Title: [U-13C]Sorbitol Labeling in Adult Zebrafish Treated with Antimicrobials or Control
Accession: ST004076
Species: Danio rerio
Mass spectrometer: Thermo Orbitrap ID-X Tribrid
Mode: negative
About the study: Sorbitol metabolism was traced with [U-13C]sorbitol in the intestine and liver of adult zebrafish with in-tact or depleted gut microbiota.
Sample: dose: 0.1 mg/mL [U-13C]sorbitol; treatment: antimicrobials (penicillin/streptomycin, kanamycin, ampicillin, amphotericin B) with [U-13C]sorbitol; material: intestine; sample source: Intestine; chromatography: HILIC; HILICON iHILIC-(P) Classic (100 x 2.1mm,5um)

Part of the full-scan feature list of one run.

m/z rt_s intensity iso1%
88.056 479 3.7e3 -
75.009 479 3.2e3 -
103.041 480 4.4e3 -
174.958 481 6.7e3 -
165.040 481 6.7e3 -
88.044 481 5.2e3 -
88.067 481 3.4e3 -
118.993 481 3.3e3 -
88.045 481 4.2e3 -
170.043 483 7.4e3 -
112.987 487 1.1e4 -
74.025 488 4.4e4 -
121.032 488 4.4e3 14
387.165 488 3.5e3 -
125.900 489 4.4e4 -
271.102 489 3.6e3 -
145.062 489 3.5e3 -
242.080 489 1.6e4 10
147.030 489 1.3e4 -
136.863 489 3.4e3 -
203.028 490 5.3e3 -
74.025 490 7.6e4 -
83.026 490 5.2e3 -
99.008 490 4.1e3 -
319.091 490 3.3e3 -
135.030 491 1.1e5 -
141.020 491 1.5e4 -
141.019 491 1.3e4 -
89.026 491 4.1e3 -
87.009 491 3.8e3 -
119.037 492 1.8e4 -
156.998 492 4.7e3 -
258.183 492 4.2e3 20
202.035 492 3.5e3 -
156.946 492 3.3e3 -
130.062 492 1.1e5 -
116.072 492 1.6e4 -
200.054 492 5.2e3 -
226.996 492 4.9e3 -
101.025 493 4.4e3 -
